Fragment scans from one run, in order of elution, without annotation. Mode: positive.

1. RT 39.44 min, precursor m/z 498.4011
245.187 <3>
255.172 <10>
337.214 <14>
354.277 <3>
355.225 <11>
453.347 <3>
463.331 <3>
471.356 <8>
481.341 <100>
482.324 <4>

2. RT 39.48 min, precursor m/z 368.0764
337.212 <12>
350.066 <96>
351.069 <100>
359.215 <3>

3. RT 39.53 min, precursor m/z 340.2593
209.165 <7>
210.149 <24>
226.191 <4>
227.176 <17>
228.159 <6>
267.723 <16>
276.728 <76>
277.229 <16>
331.254 <100>
331.756 <25>

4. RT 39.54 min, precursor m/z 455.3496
209.165 <25>
210.168 <24>
226.191 <9>
227.195 <8>
336.228 <9>
337.232 <26>
418.326 <9>
436.336 <100>
437.339 <14>
455.349 <88>

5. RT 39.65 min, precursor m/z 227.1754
100.112 <5>
101.115 <2>
114.047 <2>
120.024 <19>
127.942 <2>
132.170 <2>
136.006 <3>
164.146 <14>
186.126 <2>
210.168 <100>

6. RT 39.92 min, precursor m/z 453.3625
209.166 <14>
210.150 <4>
226.193 <7>
336.230 <15>
417.325 <4>
435.335 <100>

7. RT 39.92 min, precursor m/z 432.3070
120.024 <6>
208.954 <3>
320.919 <17>
321.922 <3>
322.916 <10>
386.087 <3>
387.091 <19>
414.080 <100>
414.146 <6>
415.066 <6>

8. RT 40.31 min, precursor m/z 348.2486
284.219 <4>
303.040 <28>
321.051 <100>
331.071 <21>
338.244 <6>
338.746 <17>
339.251 <13>
339.743 <4>

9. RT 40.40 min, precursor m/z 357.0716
120.024 <10>
216.123 <13>
250.155 <100>
268.996 <14>
287.006 <9>
291.193 <10>
322.035 <10>
347.250 <17>
347.284 <13>
347.751 <15>

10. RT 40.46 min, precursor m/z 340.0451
209.165 <5>
210.149 <26>
227.175 <19>
228.159 <5>
267.723 <4>
276.728 <100>
307.202 <2>
322.035 <3>
322.249 <3>
331.254 <66>

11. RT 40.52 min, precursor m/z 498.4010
228.176 <24>
245.202 <27>
354.255 <30>
355.240 <100>
454.349 <19>
471.372 <77>
481.105 <54>
481.303 <23>
481.338 <46>
482.108 <18>

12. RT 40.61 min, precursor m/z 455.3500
209.165 <22>
210.168 <21>
226.191 <8>
227.195 <7>
336.228 <8>
337.232 <22>
418.326 <8>
436.336 <100>
437.339 <14>
455.349 <63>

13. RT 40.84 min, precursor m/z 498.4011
355.240 <11>
383.238 <6>
433.319 <5>
450.322 <46>
451.330 <15>
453.346 <100>
480.321 <18>
480.357 <7>
481.106 <8>
481.337 <12>

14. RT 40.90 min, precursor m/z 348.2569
226.144 <20>
227.176 <8>
243.170 <40>
275.720 <10>
303.040 <10>
321.051 <33>
338.734 <17>
339.251 <100>
339.740 <13>
343.307 <47>

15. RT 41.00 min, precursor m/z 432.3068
120.024 <5>
208.953 <3>
210.950 <4>
320.919 <22>
322.916 <14>
386.088 <3>
387.090 <19>
387.194 <4>
414.080 <100>
415.066 <4>

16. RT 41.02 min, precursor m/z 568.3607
201.102 <25>
350.066 <60>
368.077 <100>
475.114 <5>
505.104 <63>
523.114 <25>
545.833 <21>
549.400 <3>
550.161 <26>
550.406 <2>

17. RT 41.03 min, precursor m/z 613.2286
343.307 <40>
386.301 <35>
453.344 <40>
505.103 <75>
589.858 <22>
590.360 <62>
590.862 <21>
594.460 <100>
595.405 <20>
595.464 <32>

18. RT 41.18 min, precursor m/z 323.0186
251.034 <11>
295.024 <14>
304.024 <100>
305.028 <24>
323.019 <15>

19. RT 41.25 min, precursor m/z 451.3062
120.024 <28>
207.149 <31>
218.202 <6>
323.280 <11>
324.265 <13>
336.232 <6>
354.239 <42>
428.777 <100>
429.280 <12>
433.318 <64>

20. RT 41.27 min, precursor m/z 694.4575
309.191 <7>
353.219 <5>
397.244 <5>
453.344 <5>
469.339 <9>
605.375 <8>
649.401 <100>
650.404 <53>
676.484 <7>
677.496 <72>

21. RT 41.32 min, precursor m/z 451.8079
207.149 <12>
209.165 <10>
324.265 <11>
336.228 <10>
337.212 <7>
354.239 <100>
428.777 <92>
429.279 <14>
433.318 <89>
434.319 <7>

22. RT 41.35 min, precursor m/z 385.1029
175.002 <6>
226.144 <7>
240.159 <4>
334.727 <6>
353.207 <100>
356.055 <16>
357.059 <6>
367.093 <5>
367.223 <14>
368.077 <39>

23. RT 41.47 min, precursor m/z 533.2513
433.320 <19>
451.330 <100>
452.334 <5>
453.336 <5>
515.244 <19>

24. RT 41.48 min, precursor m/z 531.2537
433.320 <18>
451.330 <100>
513.246 <19>

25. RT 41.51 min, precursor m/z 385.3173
120.024 <4>
175.003 <5>
226.144 <7>
240.160 <8>
334.728 <7>
353.207 <100>
357.059 <8>
367.092 <6>
367.223 <19>
368.077 <42>

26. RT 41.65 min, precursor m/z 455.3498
209.165 <18>
210.168 <17>
226.191 <6>
227.195 <6>
336.228 <6>
337.232 <19>
418.326 <7>
436.336 <100>
437.339 <16>
455.350 <12>

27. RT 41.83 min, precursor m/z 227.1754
77.960 <2>
100.112 <4>
101.115 <4>
107.094 <2>
117.864 <2>
120.024 <10>
150.857 <2>
164.146 <7>
210.168 <100>
211.171 <3>

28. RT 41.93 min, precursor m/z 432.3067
120.024 <14>
208.953 <10>
209.165 <11>
210.951 <17>
318.922 <12>
320.919 <100>
322.916 <74>
336.227 <16>
415.082 <72>
415.307 <7>

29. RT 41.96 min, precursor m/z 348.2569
226.144 <7>
276.212 <23>
282.194 <11>
290.707 <19>
291.209 <6>
321.051 <9>
330.738 <14>
339.252 <26>
339.743 <100>
340.245 <37>

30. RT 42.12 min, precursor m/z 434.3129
166.159 <6>
209.165 <33>
210.149 <17>
226.191 <43>
228.160 <5>
325.296 <6>
326.280 <12>
335.244 <7>
336.228 <100>
417.322 <47>

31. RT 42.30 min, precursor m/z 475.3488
260.149 <19>
261.154 <16>
383.067 <21>
387.249 <100>
404.139 <12>
429.765 <9>
430.190 <15>
430.273 <12>
446.928 <37>
457.103 <80>

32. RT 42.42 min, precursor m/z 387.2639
210.149 <3>
227.176 <4>
228.160 <4>
242.175 <4>
337.213 <46>
355.223 <32>
369.239 <100>

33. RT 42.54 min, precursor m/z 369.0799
210.149 <21>
227.176 <5>
228.159 <7>
242.175 <9>
337.212 <100>
350.066 <8>
351.069 <14>

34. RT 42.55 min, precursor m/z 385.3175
175.003 <10>
226.144 <23>
240.159 <23>
335.196 <19>
353.207 <100>
357.059 <11>
367.093 <9>
367.223 <75>
368.077 <51>
375.294 <18>

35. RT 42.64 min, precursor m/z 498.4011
327.264 <19>
341.280 <43>
358.305 <16>
391.743 <12>
454.347 <16>
481.102 <40>
481.321 <100>
482.061 <11>
482.106 <12>
482.341 <15>

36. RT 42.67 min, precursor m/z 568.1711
201.102 <19>
343.307 <17>
350.066 <29>
351.069 <40>
368.076 <45>
369.080 <67>
453.343 <13>
506.106 <21>
524.116 <46>
551.164 <100>

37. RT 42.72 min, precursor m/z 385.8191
175.003 <4>
226.144 <5>
240.160 <4>
350.066 <13>
353.207 <27>
354.210 <4>
357.059 <5>
367.223 <13>
368.077 <100>
376.776 <4>

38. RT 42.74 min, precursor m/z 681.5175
209.165 <6>
326.281 <5>
336.229 <8>
337.232 <8>
435.334 <15>
436.338 <28>
453.365 <7>
662.506 <28>
663.509 <13>
681.519 <100>

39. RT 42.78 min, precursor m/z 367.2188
209.165 <9>
236.125 <4>
245.130 <12>
349.209 <14>
349.710 <6>
357.217 <5>
357.718 <3>
358.214 <100>
358.715 <31>

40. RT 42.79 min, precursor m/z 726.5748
337.210 <7>
500.267 <6>
609.404 <12>
612.490 <8>
664.486 <5>
681.457 <6>
682.495 <19>
690.461 <18>
706.472 <7>
708.472 <100>

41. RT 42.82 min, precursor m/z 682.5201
209.166 <7>
336.230 <8>
337.233 <13>
338.236 <8>
435.335 <11>
436.339 <29>
437.342 <32>
663.511 <45>
664.513 <18>
682.523 <100>

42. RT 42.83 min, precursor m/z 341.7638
210.149 <35>
211.152 <25>
227.176 <18>
276.728 <15>
277.229 <76>
277.731 <100>
278.233 <15>
331.756 <29>
332.257 <69>
332.759 <15>

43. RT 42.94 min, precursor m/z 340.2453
209.165 <4>
210.149 <27>
227.175 <18>
228.159 <5>
267.723 <3>
276.728 <100>
277.229 <9>
331.254 <66>
331.756 <5>

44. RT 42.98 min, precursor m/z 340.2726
209.165 <4>
210.149 <28>
227.176 <20>
228.160 <6>
267.723 <4>
276.728 <100>
277.230 <11>
331.254 <65>
331.756 <7>

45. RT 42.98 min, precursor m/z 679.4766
209.166 <6>
326.281 <8>
336.229 <13>
435.335 <22>
436.319 <7>
452.361 <14>
562.398 <8>
643.493 <9>
661.504 <100>
662.507 <38>

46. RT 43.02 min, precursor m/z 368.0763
209.165 <9>
236.125 <3>
245.130 <11>
254.135 <2>
349.208 <10>
349.710 <5>
350.066 <80>
358.214 <100>
358.715 <43>
359.215 <24>

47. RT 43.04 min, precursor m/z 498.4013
259.202 <23>
337.212 <43>
369.238 <59>
453.343 <31>
466.291 <100>
480.129 <19>
480.320 <57>
481.101 <13>
481.339 <14>
489.151 <14>

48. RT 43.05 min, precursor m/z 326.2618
100.112 <7>
182.154 <10>
192.138 <3>
209.165 <97>
210.149 <100>
227.175 <52>
268.197 <3>
308.270 <53>
309.254 <4>
317.257 <4>

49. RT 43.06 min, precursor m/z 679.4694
209.165 <6>
326.281 <7>
336.229 <12>
435.334 <21>
436.318 <7>
452.361 <13>
562.397 <8>
643.492 <8>
661.503 <100>
662.506 <32>

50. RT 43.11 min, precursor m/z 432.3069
318.922 <4>
320.919 <19>
321.923 <7>
322.916 <10>
332.197 <8>
352.238 <5>
387.090 <4>
388.281 <4>
414.080 <100>
414.222 <7>

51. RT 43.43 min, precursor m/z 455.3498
209.165 <18>
210.168 <19>
226.191 <6>
227.195 <6>
336.228 <6>
337.232 <19>
418.326 <6>
436.336 <100>
437.339 <17>
455.349 <10>

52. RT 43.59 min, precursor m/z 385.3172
175.003 <8>
240.160 <5>
313.097 <8>
334.728 <9>
340.260 <9>
350.067 <8>
353.207 <19>
357.059 <6>
367.223 <10>
368.076 <100>

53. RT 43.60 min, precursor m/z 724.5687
337.213 <14>
354.240 <9>
563.379 <8>
608.402 <15>
611.485 <10>
678.500 <28>
680.413 <14>
681.492 <24>
689.458 <27>
707.466 <100>

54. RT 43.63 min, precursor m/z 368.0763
209.165 <4>
246.130 <4>
304.687 <2>
337.212 <3>
350.066 <100>
350.210 <6>
351.069 <79>
359.215 <91>
359.716 <32>
360.212 <22>

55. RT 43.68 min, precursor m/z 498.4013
228.175 <16>
245.202 <23>
337.214 <11>
355.239 <100>
391.745 <10>
454.348 <22>
481.104 <26>
481.303 <19>
482.066 <10>
482.345 <16>

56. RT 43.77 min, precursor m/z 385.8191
175.002 <5>
313.097 <2>
350.066 <13>
353.207 <7>
357.059 <2>
367.223 <3>
368.077 <100>
369.080 <2>

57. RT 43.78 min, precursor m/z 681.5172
209.165 <8>
326.281 <6>
336.229 <10>
337.232 <9>
435.334 <18>
436.337 <32>
453.364 <8>
662.506 <40>
663.509 <18>
681.519 <100>

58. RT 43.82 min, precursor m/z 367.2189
209.165 <8>
245.130 <9>
349.082 <9>
349.208 <11>
349.710 <4>
350.066 <5>
357.217 <6>
357.709 <6>
358.214 <100>
358.715 <38>

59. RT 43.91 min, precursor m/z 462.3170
120.024 <9>
337.209 <5>
389.812 <13>
390.317 <8>
391.108 <6>
444.338 <8>
445.066 <9>
452.837 <22>
453.344 <100>
453.845 <37>

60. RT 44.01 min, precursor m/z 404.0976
120.024 <9>
339.219 <5>
359.059 <5>
370.242 <9>
371.244 <36>
372.247 <27>
385.083 <9>
386.085 <100>
386.235 <9>
394.825 <5>

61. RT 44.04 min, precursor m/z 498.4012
229.065 <6>
391.745 <6>
453.345 <100>
462.116 <6>
470.367 <7>
480.129 <15>
480.321 <9>
480.356 <7>
481.103 <13>
481.340 <13>

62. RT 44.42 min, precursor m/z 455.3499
209.165 <18>
210.168 <18>
226.191 <6>
227.195 <6>
336.228 <7>
337.232 <18>
418.326 <6>
436.336 <100>
437.339 <19>
455.350 <12>

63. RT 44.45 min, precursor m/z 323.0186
251.034 <15>
295.024 <19>
304.024 <100>
305.028 <23>
323.019 <21>

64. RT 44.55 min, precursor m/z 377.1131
303.040 <3>
321.051 <14>
331.071 <19>
349.082 <100>

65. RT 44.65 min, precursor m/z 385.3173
120.024 <12>
175.003 <20>
234.178 <15>
313.098 <12>
316.286 <12>
334.728 <22>
353.207 <36>
367.092 <16>
367.223 <31>
368.076 <100>

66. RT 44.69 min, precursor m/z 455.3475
209.165 <9>
210.168 <9>
226.191 <3>
227.195 <3>
327.280 <36>
337.232 <8>
418.326 <3>
436.334 <100>
437.339 <10>
455.347 <64>

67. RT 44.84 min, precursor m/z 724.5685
505.103 <10>
506.107 <28>
523.113 <45>
524.118 <100>
678.500 <6>
679.408 <19>
701.425 <6>
706.199 <5>
706.492 <12>
707.442 <10>

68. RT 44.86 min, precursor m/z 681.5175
209.165 <7>
336.228 <9>
337.232 <8>
435.334 <16>
436.337 <29>
453.364 <9>
644.495 <7>
662.505 <75>
663.508 <37>
681.518 <100>

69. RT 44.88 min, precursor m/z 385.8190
175.003 <9>
277.004 <3>
313.098 <3>
350.066 <13>
353.207 <5>
357.059 <4>
357.087 <3>
367.075 <3>
367.090 <3>
368.077 <100>

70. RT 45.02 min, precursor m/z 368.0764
210.149 <2>
322.035 <2>
337.212 <21>
350.066 <100>
351.069 <73>
359.215 <25>
359.716 <9>
360.212 <7>

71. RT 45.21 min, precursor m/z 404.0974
120.024 <14>
339.218 <18>
340.221 <7>
359.060 <7>
370.242 <15>
371.245 <96>
372.247 <63>
385.084 <9>
386.083 <100>
386.232 <7>

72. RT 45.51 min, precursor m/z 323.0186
223.039 <2>
251.034 <21>
295.024 <28>
304.024 <100>
305.028 <22>
323.019 <32>

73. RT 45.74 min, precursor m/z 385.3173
175.003 <25>
234.178 <11>
277.003 <8>
313.097 <8>
334.728 <27>
353.207 <18>
357.059 <29>
357.087 <14>
367.092 <13>
368.077 <100>

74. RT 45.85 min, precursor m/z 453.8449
209.166 <15>
210.150 <4>
226.193 <8>
336.230 <16>
417.325 <4>
435.335 <100>
436.339 <9>
444.341 <6>
444.842 <2>

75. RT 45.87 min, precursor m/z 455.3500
209.165 <19>
210.168 <18>
226.191 <6>
327.280 <7>
336.228 <7>
337.232 <19>
418.326 <6>
436.336 <100>
437.339 <17>
455.350 <14>

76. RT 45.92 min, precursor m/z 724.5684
505.101 <14>
506.107 <29>
523.113 <51>
524.117 <100>
651.400 <9>
679.411 <24>
682.978 <6>
706.194 <8>
706.489 <16>
715.005 <6>

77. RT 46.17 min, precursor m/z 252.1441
104.107 <100>
132.102 <32>
136.062 <12>
184.170 <2>
233.964 <5>
234.061 <5>
243.066 <31>

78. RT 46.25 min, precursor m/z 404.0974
120.024 <24>
135.081 <8>
173.096 <35>
209.117 <23>
340.218 <11>
370.243 <14>
371.245 <76>
372.247 <82>
386.067 <100>
386.237 <44>

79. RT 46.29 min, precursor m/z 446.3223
120.024 <19>
386.231 <12>
395.789 <21>
401.175 <20>
428.041 <30>
428.056 <26>
428.087 <17>
429.072 <100>
430.089 <18>
436.336 <39>

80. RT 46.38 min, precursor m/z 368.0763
322.035 <2>
337.212 <19>
350.066 <100>
351.069 <75>
359.215 <13>
359.716 <4>
360.212 <3>

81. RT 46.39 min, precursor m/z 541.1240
201.102 <100>
314.281 <4>
343.307 <5>
435.334 <2>
453.344 <5>
496.122 <16>
522.102 <3>
522.437 <6>
523.114 <79>
523.385 <4>

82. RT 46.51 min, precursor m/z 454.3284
209.165 <27>
210.149 <8>
210.168 <3>
226.191 <9>
336.228 <19>
337.231 <4>
417.323 <4>
435.333 <100>
436.337 <29>
444.840 <3>

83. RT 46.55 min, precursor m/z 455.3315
209.165 <23>
210.149 <19>
210.168 <16>
327.279 <8>
336.228 <14>
337.214 <8>
337.231 <16>
436.336 <100>
437.319 <14>
437.339 <12>

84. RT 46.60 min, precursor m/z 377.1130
303.040 <3>
321.051 <15>
331.071 <19>
349.082 <100>

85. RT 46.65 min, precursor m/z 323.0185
251.034 <13>
295.024 <18>
304.024 <100>
305.028 <25>
323.019 <16>

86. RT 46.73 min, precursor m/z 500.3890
337.213 <10>
355.223 <9>
369.218 <9>
369.235 <7>
377.113 <100>
455.248 <10>
455.285 <26>
482.061 <14>
482.106 <6>
482.322 <35>

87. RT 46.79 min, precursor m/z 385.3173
175.003 <29>
210.079 <9>
313.097 <9>
334.728 <19>
340.761 <7>
353.207 <14>
357.059 <17>
367.092 <14>
367.223 <9>
368.076 <100>

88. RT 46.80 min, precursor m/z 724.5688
349.426 <6>
506.107 <39>
507.110 <46>
523.112 <9>
524.117 <70>
525.121 <100>
680.424 <7>
707.144 <11>
707.469 <29>
707.547 <18>

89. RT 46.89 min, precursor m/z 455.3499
209.165 <20>
210.149 <7>
210.168 <17>
226.191 <6>
227.195 <6>
336.228 <8>
337.232 <19>
418.326 <6>
436.336 <100>
437.339 <17>

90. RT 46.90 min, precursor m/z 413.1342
175.003 <3>
304.024 <3>
323.081 <8>
341.092 <8>
368.077 <10>
384.050 <3>
385.082 <2>
394.082 <3>
395.066 <100>
395.125 <10>

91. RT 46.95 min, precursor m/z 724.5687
505.103 <21>
506.106 <45>
523.113 <47>
524.116 <100>
616.171 <8>
631.153 <2>
650.901 <3>
679.411 <6>
706.200 <7>
706.486 <4>

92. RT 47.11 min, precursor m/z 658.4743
201.102 <23>
450.343 <6>
505.103 <30>
523.113 <100>
550.161 <9>
614.180 <6>
623.109 <26>
641.122 <24>
641.162 <21>
641.476 <8>

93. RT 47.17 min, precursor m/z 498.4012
354.242 <8>
453.271 <43>
453.346 <100>
470.372 <7>
480.130 <47>
480.356 <7>
480.885 <6>
481.081 <9>
481.105 <11>
481.336 <12>

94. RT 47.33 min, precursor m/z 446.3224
120.024 <30>
159.102 <12>
353.186 <19>
391.145 <18>
401.175 <60>
401.769 <11>
428.040 <33>
429.071 <100>
430.089 <46>
437.332 <14>

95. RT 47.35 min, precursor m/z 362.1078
108.044 <4>
120.024 <4>
193.013 <3>
201.102 <100>
286.225 <4>
343.159 <4>
344.092 <3>
352.239 <15>
353.103 <12>

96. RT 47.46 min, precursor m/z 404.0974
120.024 <4>
328.256 <11>
338.215 <6>
339.218 <11>
340.221 <15>
358.266 <8>
370.242 <14>
371.244 <82>
372.247 <100>
386.067 <33>

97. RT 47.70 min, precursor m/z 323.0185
223.039 <2>
251.034 <16>
295.024 <21>
304.024 <100>
305.028 <23>
323.019 <18>

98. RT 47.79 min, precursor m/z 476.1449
302.105 <5>
368.076 <10>
384.050 <100>
405.087 <5>
405.124 <3>
432.091 <5>
449.077 <4>
450.061 <7>
459.098 <22>
460.083 <7>

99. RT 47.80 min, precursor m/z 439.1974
202.050 <19>
265.061 <6>
331.071 <3>
366.087 <8>
394.082 <12>
394.140 <3>
395.066 <9>
412.093 <100>
422.113 <74>

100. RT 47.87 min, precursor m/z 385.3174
175.003 <37>
210.079 <15>
234.178 <11>
334.728 <40>
335.229 <13>
353.207 <17>
357.059 <12>
367.073 <14>
367.089 <11>
368.076 <100>

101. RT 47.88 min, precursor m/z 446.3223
120.024 <9>
261.322 <4>
353.187 <25>
391.143 <20>
402.177 <13>
429.072 <100>
429.286 <16>
430.074 <15>
431.089 <5>
437.818 <4>

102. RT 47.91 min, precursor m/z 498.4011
337.213 <11>
355.239 <16>
411.168 <11>
454.274 <23>
454.349 <13>
480.985 <18>
481.131 <100>
481.304 <28>
482.064 <94>
482.342 <15>

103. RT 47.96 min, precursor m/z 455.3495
209.165 <18>
210.168 <16>
226.191 <6>
227.195 <5>
336.228 <6>
337.232 <17>
418.326 <6>
436.336 <100>
437.339 <18>
455.349 <5>

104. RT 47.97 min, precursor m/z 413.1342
175.003 <3>
304.024 <3>
323.082 <9>
341.092 <8>
368.077 <7>
384.051 <2>
385.082 <2>
394.083 <3>
395.066 <100>
395.126 <6>

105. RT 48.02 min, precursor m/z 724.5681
384.172 <2>
505.103 <16>
506.106 <37>
523.113 <42>
524.117 <100>
616.171 <9>
678.496 <2>
679.411 <5>
706.202 <5>
706.488 <14>

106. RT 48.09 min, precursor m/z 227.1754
100.112 <5>
120.024 <20>
136.006 <6>
158.096 <4>
159.104 <23>
173.120 <5>
186.128 <4>
200.071 <7>
210.168 <100>
212.082 <5>

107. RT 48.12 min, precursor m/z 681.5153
336.229 <6>
337.232 <6>
435.334 <9>
436.336 <24>
453.364 <7>
553.450 <9>
644.495 <6>
662.505 <100>
663.508 <25>
681.517 <98>

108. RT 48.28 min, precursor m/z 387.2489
202.050 <4>
259.217 <17>
279.029 <7>
337.212 <6>
338.216 <20>
355.223 <8>
356.226 <29>
364.718 <8>
369.239 <27>
370.242 <100>

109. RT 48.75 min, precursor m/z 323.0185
251.034 <13>
295.024 <17>
304.024 <100>
305.028 <26>
323.019 <17>

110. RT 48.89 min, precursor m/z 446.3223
353.187 <66>
367.221 <9>
391.143 <52>
392.149 <7>
429.072 <100>
429.224 <11>
429.285 <28>
430.055 <11>
430.073 <11>
430.306 <15>

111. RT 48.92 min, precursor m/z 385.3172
175.003 <18>
202.050 <8>
314.082 <8>
334.728 <20>
335.229 <9>
350.066 <9>
353.207 <14>
357.059 <9>
367.092 <13>
368.077 <100>

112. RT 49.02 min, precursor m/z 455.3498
209.165 <18>
210.168 <18>
226.191 <6>
227.195 <5>
336.228 <6>
337.232 <18>
418.326 <6>
436.336 <100>
437.339 <18>
455.349 <6>

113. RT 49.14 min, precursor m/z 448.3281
300.205 <16>
315.191 <27>
329.207 <88>
343.223 <39>
377.056 <34>
385.233 <79>
403.093 <100>
403.233 <15>
421.046 <18>
430.218 <29>

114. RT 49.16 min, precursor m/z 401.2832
210.149 <12>
227.176 <5>
228.160 <7>
242.175 <13>
259.202 <3>
337.213 <56>
338.216 <3>
369.239 <100>
370.242 <10>
383.254 <6>

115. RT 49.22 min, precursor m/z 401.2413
210.149 <10>
227.176 <4>
228.160 <6>
242.176 <11>
259.202 <2>
337.213 <52>
369.239 <100>
370.243 <6>
383.255 <6>

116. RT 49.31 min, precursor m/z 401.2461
210.150 <9>
227.177 <5>
228.161 <6>
242.177 <11>
259.203 <2>
337.214 <52>
369.241 <100>
370.244 <5>
383.256 <6>

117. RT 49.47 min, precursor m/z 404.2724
338.216 <5>
339.219 <4>
340.221 <16>
370.242 <12>
371.244 <13>
372.247 <100>
386.263 <5>

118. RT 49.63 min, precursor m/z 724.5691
337.204 <8>
505.105 <15>
506.107 <38>
523.114 <39>
524.118 <100>
609.621 <5>
616.173 <11>
650.901 <5>
679.411 <12>
706.485 <8>

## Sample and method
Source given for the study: environmental samples
Mass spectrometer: LTQ Orbitrap Velos Pro
Treatment: DBNPA biocide
Setting: East Elk stream
Microcosm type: biotic
Time: day 7
Material: stream water
Health: hydraulic fracturing unimpacted
Data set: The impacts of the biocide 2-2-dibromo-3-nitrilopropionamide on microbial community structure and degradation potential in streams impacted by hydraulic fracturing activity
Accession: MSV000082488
